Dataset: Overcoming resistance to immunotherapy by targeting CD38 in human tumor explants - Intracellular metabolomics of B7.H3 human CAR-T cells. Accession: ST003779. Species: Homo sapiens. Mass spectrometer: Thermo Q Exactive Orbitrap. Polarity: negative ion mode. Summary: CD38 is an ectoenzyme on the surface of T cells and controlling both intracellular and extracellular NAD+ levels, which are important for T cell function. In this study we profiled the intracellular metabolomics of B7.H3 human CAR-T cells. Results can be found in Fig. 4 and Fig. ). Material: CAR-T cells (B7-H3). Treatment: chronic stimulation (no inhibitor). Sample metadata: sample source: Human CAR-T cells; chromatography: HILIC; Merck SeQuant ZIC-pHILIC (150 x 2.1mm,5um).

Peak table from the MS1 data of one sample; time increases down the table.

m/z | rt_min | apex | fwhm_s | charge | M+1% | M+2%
391.981 | 12.20 | 1.7e5 | 43 | - | - | -
140.983 | 12.22 | 2.9e5 | 43 | - | - | -
252.914 | 12.22 | 2.0e5 | 7 | - | - | -
203.056 | 12.22 | 1.5e5 | 11 | - | - | -
233.030 | 12.24 | 5.1e5 | 34 | - | - | -
96.977 | 12.26 | 7.4e5 | 7 | - | - | -
338.988 | 12.26 | 4.1e5 | 18 | - | - | -
85.029 | 12.26 | 3.8e5 | 15 | - | - | -
449.951 | 12.26 | 2.5e5 | 18 | - | - | -
450.948 | 12.28 | 1.0e6 | 17 | 1 | 23 | 10
251.469 | 12.28 | 2.4e5 | 14 | - | - | -
318.046 | 12.28 | 1.6e5 | 30 | - | - | -
481.977 | 12.30 | 7.0e5 | 15 | 1 | 13 | -
528.924 | 12.30 | 1.4e5 | 15 | - | - | -
133.014 | 12.32 | 8.5e5 | 25 | - | - | -
127.003 | 12.32 | 5.1e5 | 31 | - | - | -
87.009 | 12.34 | 8.1e5 | 23 | - | - | -
96.977 | 12.34 | 6.8e5 | 58 | - | - | -
191.028 | 12.34 | 5.3e5 | 15 | - | - | -
170.993 | 12.34 | 4.4e5 | 21 | - | - | -
387.057 | 12.34 | 4.4e5 | 20 | 1 | 21 | -
94.993 | 12.34 | 1.8e5 | 21 | - | - | -
358.955 | 12.42 | 3.2e5 | 22 | 1 | 16 | -
216.981 | 12.42 | 1.5e5 | 15 | - | - | -
177.004 | 12.44 | 7.6e5 | 24 | 1 | 7 | -
163.025 | 12.44 | 5.7e5 | 23 | - | - | -
310.988 | 12.44 | 4.6e5 | 12 | - | - | -
388.965 | 12.44 | 3.6e5 | 13 | 1 | 13 | -
257.924 | 12.44 | 2.7e5 | 266 | - | - | -
205.035 | 12.44 | 2.2e5 | 17 | - | - | -
380.905 | 12.44 | 2.0e5 | 265 | 1 | 26 | -
604.070 | 12.46 | 1.5e5 | 13 | - | - | -
229.035 | 12.46 | 1.5e5 | 21 | - | - | -
280.977 | 12.48 | 3.3e5 | 24 | - | - | -
370.869 | 12.48 | 1.8e5 | 31 | - | - | -
380.052 | 12.48 | 1.4e5 | 14 | - | - | -
227.019 | 12.48 | 1.4e5 | 31 | - | - | -
259.045 | 12.50 | 8.3e5 | 14 | 1 | 12 | -
277.056 | 12.50 | 6.6e5 | 13 | 1 | 10 | -
215.019 | 12.50 | 2.2e5 | 24 | - | - | -
360.068 | 12.50 | 2.2e5 | 12 | - | - | -
361.052 | 12.50 | 1.6e5 | 12 | - | - | -
365.036 | 12.52 | 6.6e5 | 13 | 1 | 12 | -
337.041 | 12.52 | 4.5e5 | 14 | 1 | 12 | -
199.024 | 12.52 | 2.2e5 | 17 | - | - | -
307.030 | 12.52 | 2.2e5 | 31 | - | - | -
391.051 | 12.52 | 2.1e5 | 23 | - | - | -
468.958 | 12.52 | 1.7e5 | 31 | - | - | -
241.035 | 12.52 | 1.5e5 | 18 | - | - | -
277.020 | 12.52 | 1.4e5 | 23 | - | - | -
381.048 | 12.54 | 5.6e5 | 13 | 1 | 14 | -
145.014 | 12.54 | 4.3e5 | 24 | - | - | -
181.014 | 12.54 | 2.8e5 | 14 | - | - | -
169.014 | 12.54 | 2.6e5 | 17 | - | - | -
201.040 | 12.54 | 2.1e5 | 34 | - | - | -
245.030 | 12.54 | 1.9e5 | 21 | - | - | -
131.082 | 12.58 | 2.0e5 | 15 | - | - | -
382.062 | 12.60 | 5.5e5 | 13 | 1 | 14 | -
161.009 | 12.60 | 3.5e5 | 52 | - | - | -
453.088 | 12.60 | 3.1e5 | 41 | - | - | -
363.037 | 12.60 | 2.6e5 | 20 | - | - | -
170.997 | 12.60 | 2.1e5 | 31 | - | - | -
206.030 | 12.62 | 1.9e5 | 18 | - | - | -
197.009 | 12.62 | 1.6e5 | 21 | - | - | -
164.056 | 12.64 | 2.4e5 | 50 | - | - | -
124.988 | 12.64 | 2.0e5 | 21 | - | - | -
331.030 | 12.66 | 6.5e5 | 24 | 1 | 15 | -
335.062 | 12.66 | 3.7e5 | 64 | - | - | -
358.041 | 12.66 | 3.3e5 | 14 | - | - | -
247.009 | 12.66 | 2.4e5 | 13 | - | - | -
263.040 | 12.66 | 2.1e5 | 30 | - | - | -
94.993 | 12.66 | 1.8e5 | 45 | - | - | -
103.999 | 12.66 | 1.5e5 | 149 | - | - | -
360.057 | 12.66 | 1.5e5 | 14 | - | - | -
493.064 | 12.66 | 1.5e5 | 15 | - | - | -
154.998 | 12.66 | 1.4e5 | 56 | - | - | -
349.041 | 12.68 | 2.5e5 | 20 | - | - | -
195.905 | 12.72 | 2.2e5 | 30 | - | - | -
135.945 | 12.74 | 3.0e5 | 31 | - | - | -
334.049 | 12.74 | 2.0e5 | 23 | 1 | 25 | -
276.982 | 12.76 | 2.2e5 | 10 | - | - | -
301.020 | 12.76 | 2.2e5 | 19 | - | - | -
354.960 | 12.76 | 2.2e5 | 13 | - | - | -
208.934 | 12.78 | 2.4e5 | 31 | - | - | -
303.035 | 12.78 | 2.2e5 | 32 | - | - | -
335.025 | 12.78 | 1.5e5 | 17 | - | - | -
422.087 | 12.78 | 1.4e5 | 12 | - | - | -
272.883 | 12.79 | 6.4e5 | 30 | - | - | -
154.965 | 12.79 | 3.9e5 | 13 | - | - | -
273.025 | 12.79 | 2.4e5 | 27 | - | - | -
318.023 | 12.79 | 2.2e5 | 13 | - | - | -
291.035 | 12.81 | 3.0e5 | 29 | - | - | -
197.986 | 12.81 | 2.3e5 | 15 | - | - | -
185.009 | 12.81 | 2.1e5 | 23 | - | - | -
153.997 | 12.81 | 1.6e5 | 15 | - | - | -
343.031 | 12.81 | 1.5e5 | 14 | - | - | -
359.025 | 12.83 | 1.3e6 | 13 | 1 | 14 | -
357.010 | 12.83 | 6.6e5 | 14 | 1 | 15 | -
201.004 | 12.83 | 2.0e5 | 12 | - | - | -
361.041 | 12.83 | 2.0e5 | 19 | - | - | -
